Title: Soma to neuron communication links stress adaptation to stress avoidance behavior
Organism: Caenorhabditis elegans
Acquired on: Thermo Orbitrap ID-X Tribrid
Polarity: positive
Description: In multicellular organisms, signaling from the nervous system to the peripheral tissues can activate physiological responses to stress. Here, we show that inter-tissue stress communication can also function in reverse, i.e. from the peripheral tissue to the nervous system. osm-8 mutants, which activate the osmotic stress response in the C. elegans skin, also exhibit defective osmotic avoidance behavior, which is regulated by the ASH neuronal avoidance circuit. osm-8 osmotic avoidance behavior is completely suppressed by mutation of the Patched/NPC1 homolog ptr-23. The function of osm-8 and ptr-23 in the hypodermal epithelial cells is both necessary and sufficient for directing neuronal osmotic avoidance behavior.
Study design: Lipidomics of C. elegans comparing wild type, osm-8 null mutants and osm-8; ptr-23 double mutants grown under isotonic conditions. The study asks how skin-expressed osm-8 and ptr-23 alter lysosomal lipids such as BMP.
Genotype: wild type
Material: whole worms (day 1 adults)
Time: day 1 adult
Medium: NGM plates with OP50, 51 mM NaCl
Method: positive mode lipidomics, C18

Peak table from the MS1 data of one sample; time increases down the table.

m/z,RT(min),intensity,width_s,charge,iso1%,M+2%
294.2426,1.92,3.4e5,17,-,-,-
440.3579,1.92,3.2e5,15,-,-,-
374.3263,1.92,2.1e5,9,-,-,-
286.2739,1.94,1.2e6,11,1,18,-
268.2634,1.94,1.1e6,11,1,16,-
735.4036,1.94,6.1e5,8,1,39,-
274.1648,1.94,3.0e5,318,-,-,-
267.1591,1.94,2.5e5,315,-,-,-
355.2842,1.94,2.5e5,50,-,-,-
281.2474,1.94,2.2e5,122,-,-,-
430.9605,1.94,2.2e5,26,3,82,-
476.2767,1.97,7.8e5,14,1,30,-
396.3318,1.97,3.5e5,14,-,-,-
438.2612,1.97,3.3e5,8,-,-,-
567.3637,1.99,1.1e6,12,1,33,-
645.9371,1.99,4.4e5,17,2,77,-
328.2035,1.99,4.3e5,12,-,-,-
286.1566,1.99,2.9e5,14,-,-,-
464.2766,1.99,2.1e5,6,-,-,-
468.3082,2.02,2.4e6,9,1,25,4
267.1718,2.02,9.2e5,12,1,15,-
506.3234,2.02,8.3e5,12,1,33,-
269.2474,2.02,4.4e5,17,-,-,-
528.2717,2.02,3.4e5,9,1,24,-
335.2791,2.02,2.3e5,12,-,-,-
334.1779,2.04,7.5e5,12,1,18,34
291.2529,2.04,4.2e5,12,1,18,-
668.3924,2.04,2.6e5,27,1,40,-
398.3263,2.07,9.2e5,11,1,27,-
318.2426,2.07,2.1e5,12,-,-,-
448.3419,2.09,5.8e5,11,1,29,-
616.3604,2.09,2.3e5,18,1,41,-
605.3899,2.09,2.1e5,43,-,-,-
426.2614,2.15,9.4e5,8,1,22,-
682.3712,2.15,6.3e5,21,1,36,-
395.0998,2.15,3.2e5,15,-,-,-
292.2245,2.15,2.7e5,12,-,-,-
324.2168,2.17,1.5e6,14,1,22,-
399.2504,2.17,1.2e6,12,1,17,-
317.1148,2.17,9.0e5,11,1,23,-
579.2926,2.17,6.0e5,11,1,48,-
452.2770,2.17,4.8e5,8,-,-,-
270.2790,2.17,4.2e5,9,-,-,-
313.2375,2.17,4.1e5,15,-,-,-
331.2478,2.17,2.9e5,12,-,-,-
566.4413,2.17,2.3e5,6,-,-,-
329.1569,2.17,2.0e5,114,-,-,-
502.2926,2.20,1.6e6,8,-,-,-
386.3264,2.20,1.3e6,11,1,30,-
332.3311,2.20,5.9e5,11,-,-,-
258.2426,2.22,1.1e6,12,1,15,-
516.3058,2.22,1.9e5,9,-,-,-
566.3216,2.25,5.1e5,20,1,30,-
922.5067,2.25,3.0e5,73,-,-,-
586.4524,2.25,2.6e5,20,-,-,-
314.2689,2.25,2.3e5,12,-,-,-
630.4786,2.25,1.9e5,18,-,-,-
692.3921,2.27,4.6e5,21,1,47,-
295.2630,2.27,3.7e5,24,-,-,-
542.4261,2.27,3.2e5,20,1,36,-
320.2583,2.30,5.1e5,12,1,21,-
351.2528,2.30,1.9e5,38,-,-,-
441.2803,2.32,2.5e5,6,1,34,-
404.2277,2.32,2.5e5,122,-,-,-
598.3821,2.32,1.9e5,8,2,101,-
424.3420,2.35,2.1e6,11,1,30,-
498.3999,2.35,4.4e5,23,1,31,-
418.2798,2.35,2.5e5,59,-,-,-
532.3387,2.35,2.3e5,12,1,50,-
492.2802,2.35,2.3e5,287,-,-,-
706.4076,2.37,1.4e6,20,1,43,11
504.3063,2.37,6.9e5,11,1,27,-
454.3737,2.37,5.2e5,23,1,25,-
503.2959,2.37,4.5e5,9,-,-,-
642.3768,2.37,4.5e5,24,1,33,-
300.3260,2.37,2.8e5,12,-,-,-
434.2746,2.37,2.7e5,325,-,-,-
391.3205,2.37,2.2e5,24,-,-,-
366.3213,2.40,3.0e5,20,-,-,-
351.2893,2.40,2.5e5,70,-,-,-
682.4075,2.42,5.8e5,23,1,37,-
410.3475,2.42,5.2e5,23,-,-,-
1026.6108,2.42,2.7e5,8,-,-,-
923.5103,2.42,1.8e5,81,-,-,-
272.2947,2.45,1.0e6,11,1,17,-
337.2736,2.45,4.9e5,12,-,-,-
500.2750,2.45,4.1e5,8,1,30,-
513.8089,2.45,4.0e5,8,2,54,-
655.3979,2.45,3.5e5,27,-,-,-
349.2948,2.45,3.2e5,17,-,-,-
476.3116,2.45,2.5e5,9,-,-,-
462.2695,2.45,2.2e5,302,-,-,-
296.2583,2.47,1.5e6,12,1,21,-
305.2685,2.47,5.9e5,15,1,19,-
542.3215,2.50,1.3e6,11,1,31,-
440.2770,2.53,2.4e6,6,1,23,-
258.2215,2.53,1.9e5,11,-,-,-
580.3601,2.55,3.3e5,15,1,33,-
684.3869,2.55,1.8e5,33,-,-,-
326.3780,2.58,8.3e5,12,1,20,-
502.2737,2.58,2.8e5,12,-,-,-
655.8998,2.58,2.6e5,26,-,-,-
622.3705,2.58,1.9e5,12,-,-,-
618.3761,2.60,5.3e5,27,-,-,-
372.3471,2.60,2.5e5,20,-,-,-
300.1805,2.60,2.3e5,122,-,-,-
600.4680,2.60,2.2e5,18,1,44,-
432.2954,2.63,2.9e5,61,-,-,-
906.5122,2.63,2.5e5,58,-,-,-
634.4521,2.63,2.4e5,14,-,-,-
506.3226,2.63,2.1e5,6,-,-,-
590.4261,2.65,2.5e5,14,1,36,-
258.2790,2.65,2.1e5,9,-,-,-
450.3576,2.68,4.6e5,9,1,30,-
619.3797,2.68,2.0e5,27,-,-,-
284.3311,2.68,2.0e5,9,-,-,-
506.2870,2.70,8.4e5,8,1,26,-
556.4417,2.70,3.0e5,20,1,29,-
546.3996,2.70,2.8e5,15,1,37,-
667.9503,2.73,1.6e6,14,2,73,-
306.2402,2.73,1.1e6,11,1,19,-
445.6360,2.73,7.0e5,15,3,64,-
512.4154,2.73,3.9e5,23,1,29,-
1334.8936,2.73,2.9e5,17,-,-,-
564.2948,2.73,2.8e5,9,-,-,-
592.3262,2.73,2.4e5,6,-,-,-
422.2746,2.73,2.0e5,119,-,-,-
583.3769,2.75,2.5e6,15,2,71,-
346.2739,2.75,1.5e6,11,1,26,-
1165.7465,2.75,1.1e6,14,1,68,28
368.2560,2.75,3.9e5,11,-,-,-
389.2537,2.75,3.7e5,11,-,-,-
502.3736,2.75,2.6e5,15,-,-,-
290.1961,2.75,2.3e5,61,-,-,-
548.3790,2.78,3.1e5,9,-,-,-
446.2746,2.78,2.6e5,94,-,-,-
488.2740,2.78,2.1e5,9,-,-,-
325.2736,2.80,5.4e5,8,-,-,-
468.3892,2.80,3.8e5,24,-,-,-
424.3632,2.80,3.7e5,24,-,-,-
504.3082,2.83,2.2e6,8,1,31,-
307.2630,2.83,3.4e5,33,-,-,-
508.3591,2.83,2.3e5,6,-,-,-
458.3475,2.83,2.3e5,18,-,-,-
508.3640,2.83,2.1e5,8,-,-,-
530.3215,2.85,2.2e6,9,1,26,-
568.3370,2.85,4.6e5,11,1,35,-
400.3419,2.88,1.8e6,9,1,25,-
786.5028,2.88,4.7e5,11,1,47,29
380.3369,2.88,2.2e5,23,-,-,-
272.2583,2.91,6.9e5,12,1,17,-
570.8246,2.91,3.7e5,8,2,59,-
327.3368,2.91,1.9e5,8,-,-,-
592.3597,2.91,1.9e5,15,-,-,-
506.2962,2.91,1.9e5,29,-,-,-
309.2787,2.93,6.1e5,32,1,23,-
708.4234,2.93,3.6e5,20,1,47,33
322.2739,2.96,1.8e6,11,1,18,-
402.3576,2.96,1.1e6,9,1,20,-
330.1910,2.96,2.1e5,117,-,-,-
694.4285,2.96,2.1e5,11,-,-,-
372.3471,2.98,5.5e5,11,-,-,-
636.3864,2.98,4.7e5,9,1,30,-
423.2197,2.98,3.2e5,15,-,-,-
660.3868,2.98,2.5e5,26,-,-,-
670.4076,2.98,2.3e5,27,-,-,-
431.3153,2.98,2.1e5,12,-,-,-
602.3506,3.01,2.3e6,17,1,36,8
606.3761,3.01,8.0e5,17,1,35,-
615.3460,3.01,7.8e5,18,1,43,12
746.4392,3.01,5.9e5,17,1,38,-
644.3936,3.01,4.4e5,26,1,39,-
492.3249,3.01,3.9e5,6,-,-,-
579.2746,3.01,3.8e5,17,1,40,-
494.3236,3.01,3.3e5,8,-,-,-
475.2974,3.01,2.2e5,6,-,-,-
319.2842,3.03,3.2e5,18,-,-,-
534.3546,3.03,3.2e5,11,1,43,-
468.9711,3.03,2.8e5,15,-,-,-
353.3524,3.03,2.5e5,9,-,-,-
703.9561,3.03,2.5e5,11,-,-,-
557.2927,3.06,6.0e5,12,1,28,-
275.2580,3.06,2.4e5,20,-,-,-
257.1383,3.06,2.3e5,231,-,-,-
667.9503,3.08,1.2e6,15,1,38,-
494.2866,3.08,3.5e5,8,1,34,-
532.3021,3.08,2.7e5,6,-,-,-
787.5261,3.08,2.6e5,15,2,95,-
1335.8966,3.08,2.5e5,14,-,-,-
526.4310,3.11,5.6e5,23,1,29,-
436.2540,3.11,3.9e5,293,-,-,-
370.3677,3.11,2.8e5,6,-,-,-
525.3531,3.11,2.8e5,14,3,72,-
518.3215,3.11,2.7e5,9,-,-,-
626.3815,3.11,2.0e5,8,-,-,-
429.2995,3.11,1.9e5,11,-,-,-
1165.7464,3.13,1.5e6,9,1,66,25
702.9529,3.13,8.0e5,14,2,71,-
352.2329,3.13,2.9e5,64,-,-,-
270.2790,3.13,2.5e5,9,-,-,-
469.3056,3.13,2.4e5,14,3,63,-
646.4078,3.16,3.3e5,26,1,47,-
410.4103,3.16,2.3e5,36,-,-,-
755.4686,3.16,2.2e5,8,1,50,-
298.2739,3.18,2.4e6,11,1,20,-
676.4178,3.18,3.9e5,15,1,37,-
320.2558,3.18,2.1e5,9,-,-,-
339.2891,3.21,1.8e6,8,1,27,-
502.2902,3.21,1.2e6,8,1,20,-
482.4049,3.21,7.8e5,26,1,23,-
395.3994,3.21,4.7e5,9,1,34,-
443.3343,3.21,2.3e5,24,-,-,-
439.3826,3.21,2.1e5,18,-,-,-
996.5999,3.23,2.4e6,8,1,62,22
1008.7002,3.23,8.0e5,6,1,42,-
684.4231,3.23,7.2e5,23,1,38,-
1001.6564,3.23,5.2e5,6,1,75,-
749.4583,3.23,2.0e5,20,-,-,-
739.9715,3.23,1.9e5,20,-,-,-
896.4631,3.26,1.0e6,6,1,66,-
394.3525,3.26,4.5e5,21,1,22,-
608.3920,3.26,4.4e5,9,1,32,-
529.3779,3.26,4.1e5,8,-,-,-
522.3345,3.26,3.7e5,6,-,-,-
1018.5825,3.26,2.6e5,9,-,-,-
316.2845,3.26,2.3e5,11,-,-,-
1050.7467,3.29,1.5e6,8,1,45,18
1057.7908,3.29,9.5e5,6,1,45,-
438.3787,3.29,7.2e5,27,-,-,-
587.4523,3.29,5.5e5,8,-,-,-
1043.7028,3.29,5.1e5,8,1,64,-
580.4080,3.29,3.5e5,8,-,-,-
436.2819,3.29,3.5e5,6,-,-,-
758.4597,3.29,3.2e5,12,1,49,-
550.3747,3.29,3.0e5,9,-,-,-
396.3947,3.29,2.7e5,12,-,-,-
658.4076,3.31,4.3e5,20,1,38,-
316.3208,3.31,4.1e5,11,-,-,-
323.2944,3.31,1.8e5,53,-,-,-
786.5031,3.34,6.4e5,9,1,41,34
648.3865,3.34,3.7e5,15,1,43,-
708.4444,3.34,3.7e5,11,1,37,-
377.3260,3.34,2.9e5,27,-,-,-
624.3867,3.34,2.6e5,11,-,-,-
650.4031,3.34,2.0e5,11,-,-,-
452.3732,3.36,2.9e5,9,-,-,-
286.2740,3.39,3.5e5,11,-,-,-
350.3264,3.39,2.5e5,17,-,-,-
424.3632,3.39,2.4e5,12,-,-,-
363.2207,3.39,1.9e5,169,-,-,-
620.3919,3.41,2.5e6,14,1,40,6
508.3394,3.41,6.9e5,9,1,30,-
702.4337,3.41,4.4e5,14,1,46,-
393.3363,3.41,3.5e5,21,1,28,-
418.2435,3.41,3.5e5,195,-,-,-
379.2158,3.41,2.6e5,240,-,-,-
311.1854,3.41,2.0e5,315,-,-,-
502.2903,3.44,5.9e5,8,-,-,-
333.2999,3.44,5.0e5,20,-,-,-
486.3453,3.44,2.8e5,6,-,-,-
848.5081,3.44,2.0e5,43,1,62,-
714.4338,3.44,1.9e5,18,-,-,-
399.3103,3.46,2.5e6,9,1,20,-
439.3029,3.46,1.5e6,9,-,-,-
417.3210,3.46,1.3e6,9,1,28,-
357.2999,3.46,1.2e6,8,1,21,-
462.3789,3.46,1.0e6,9,1,28,-
434.3474,3.46,5.0e5,8,-,-,-
367.2842,3.46,3.7e5,9,-,-,-
816.4809,3.46,2.6e5,30,1,51,-
410.3628,3.46,2.3e5,23,-,-,-
310.2740,3.46,2.2e5,6,-,-,-
265.2525,3.46,1.9e5,9,-,-,-
617.3561,3.49,1.6e6,8,1,39,34
506.3235,3.49,1.5e6,6,1,28,-
324.2897,3.49,9.0e5,8,-,-,-
710.4387,3.49,4.1e5,14,-,-,-
425.7747,3.49,3.7e5,8,-,-,-
289.2737,3.49,2.9e5,15,-,-,-
746.9793,3.49,2.5e5,20,2,100,-
748.4554,3.49,2.5e5,12,-,-,-
283.1541,3.49,2.4e5,341,-,-,-
585.3331,3.49,2.2e5,9,-,-,-
926.5377,3.49,1.9e5,52,1,54,-
327.2893,3.49,1.9e5,12,-,-,-
548.3709,3.51,2.3e6,6,1,37,-
532.3378,3.51,7.7e5,8,-,-,-
655.3981,3.51,5.5e5,6,2,77,-
563.3516,3.51,3.7e5,6,-,-,-
716.4492,3.51,3.7e5,9,1,30,-
934.5286,3.51,3.0e5,23,1,50,-
531.6608,3.51,2.6e5,14,-,-,-
647.4115,3.51,2.5e5,15,-,-,-
658.5099,3.51,2.4e5,35,-,-,-
831.5525,3.51,2.2e5,14,-,-,-
918.5332,3.51,2.2e5,43,-,-,-
319.2842,3.51,1.9e5,6,-,-,-
548.3004,3.54,2.4e6,9,1,38,8
672.4234,3.54,1.5e6,17,1,40,-
589.3272,3.54,1.3e6,9,1,40,-
618.3783,3.54,8.5e5,9,1,46,-
415.3205,3.54,6.2e5,6,-,-,-
439.3894,3.54,5.7e5,8,1,29,-
796.9871,3.54,4.9e5,11,2,94,-
397.3099,3.54,4.6e5,6,-,-,-
337.2737,3.54,3.4e5,24,-,-,-
604.3614,3.54,3.0e5,15,-,-,-
632.3939,3.54,2.7e5,8,-,-,-
924.5221,3.54,2.3e5,120,1,80,-
455.3130,3.54,2.1e5,6,-,-,-
553.2556,3.54,2.1e5,6,-,-,-
352.3209,3.56,5.2e5,9,-,-,-
786.4705,3.56,4.4e5,8,1,56,-
893.5363,3.56,4.1e5,49,-,-,-
614.4836,3.56,3.2e5,36,1,35,-
446.3475,3.56,2.3e5,15,-,-,-
885.5316,3.56,2.2e5,30,-,-,-
431.3151,3.56,1.9e5,6,-,-,-
662.4031,3.59,1.6e6,11,1,39,-
648.4236,3.59,1.2e6,11,1,34,-
646.4077,3.59,6.0e5,15,-,-,-
608.3922,3.59,5.7e5,12,1,38,-
664.4196,3.59,5.7e5,9,1,41,-
311.2944,3.59,5.0e5,46,-,-,-
650.4024,3.59,4.3e5,15,1,40,-
314.2690,3.59,3.4e5,9,-,-,-
1423.8214,3.59,2.8e5,8,-,-,-
426.3941,3.59,2.6e5,38,-,-,-
748.4761,3.59,2.2e5,14,-,-,-
854.5178,3.59,2.1e5,33,1,47,-
894.5483,3.61,6.3e5,40,1,52,-
528.4622,3.61,5.8e5,6,-,-,-
712.4144,3.61,5.3e5,9,2,90,-
570.4575,3.61,4.8e5,38,-,-,-
407.3519,3.61,2.4e5,14,-,-,-
456.4047,3.61,2.1e5,50,-,-,-
809.5394,3.64,1.8e6,14,2,93,-
447.3104,3.64,1.6e6,9,1,28,-
892.5324,3.64,7.9e5,43,-,-,-
490.2903,3.64,5.7e5,8,1,35,-
884.5279,3.64,3.6e5,41,-,-,-
450.2977,3.64,3.5e5,9,1,47,-
900.5228,3.64,3.2e5,53,-,-,-
381.3361,3.64,2.9e5,32,-,-,-
397.3310,3.64,1.9e5,68,-,-,-
873.5093,3.64,1.9e5,52,-,-,-
483.6466,3.66,1.4e6,14,3,82,-
540.0287,3.66,1.2e6,12,3,92,-
844.5411,3.66,9.2e5,6,2,97,-
563.6985,3.66,6.7e5,6,-,-,-
690.4337,3.66,5.0e5,9,-,-,-
724.4545,3.66,4.4e5,9,-,-,-
619.7462,3.66,4.3e5,9,3,109,-
660.4232,3.66,3.9e5,17,1,51,-
929.1151,3.66,3.5e5,8,2,78,-
312.3625,3.66,3.1e5,6,-,-,-
888.5232,3.66,2.7e5,38,1,54,-
842.5170,3.66,2.1e5,40,-,-,-
484.6496,3.66,2.0e5,11,-,-,-
337.3100,3.66,2.0e5,24,-,-,-
874.5223,3.69,1.0e6,18,1,58,-
902.5385,3.69,8.0e5,27,1,58,-
887.5473,3.69,2.6e5,32,-,-,-
699.4426,3.69,2.4e5,14,-,-,-
932.5487,3.69,1.9e5,24,-,-,-
416.3004,3.69,1.9e5,93,-,-,-
482.4203,3.69,1.9e5,38,-,-,-
312.2896,3.72,1.4e6,8,-,-,-
890.5166,3.72,1.4e6,24,1,56,-
662.4391,3.72,1.3e6,9,1,38,-
251.2369,3.72,1.1e6,11,1,20,-
868.5331,3.72,9.2e5,44,1,51,-
464.3134,3.72,6.6e5,8,-,-,-
850.5230,3.72,6.4e5,18,1,58,-
866.5174,3.72,4.4e5,38,1,73,-
812.5073,3.72,4.2e5,26,1,63,-
396.3472,3.72,4.0e5,14,-,-,-
872.5055,3.72,3.0e5,23,-,-,-
772.4741,3.72,2.9e5,8,-,-,-
502.3735,3.72,2.6e5,11,-,-,-
708.4213,3.72,2.4e5,11,-,-,-
738.4257,3.74,2.3e6,8,1,45,-
1290.6299,3.74,2.0e6,5,1,86,32
659.2872,3.74,1.8e6,9,1,38,-
481.3133,3.74,1.7e6,8,1,27,-
504.3895,3.74,1.7e6,8,1,22,-
695.3581,3.74,1.7e6,8,1,36,-
381.2998,3.74,1.6e6,8,1,27,-
459.3315,3.74,1.5e6,8,1,28,-
351.2893,3.74,8.8e5,14,1,21,-
517.3845,3.74,6.6e5,8,-,-,-
710.3948,3.74,5.7e5,8,1,46,-
546.4361,3.74,3.0e5,6,-,-,-
622.4088,3.74,2.9e5,9,-,-,-
754.4208,3.74,2.6e5,11,-,-,-
438.3938,3.74,2.5e5,14,-,-,-
428.3369,3.74,2.3e5,6,-,-,-
828.5018,3.74,2.3e5,30,1,70,-
368.3159,3.74,2.2e5,15,-,-,-
856.5109,3.74,2.2e5,24,-,-,-
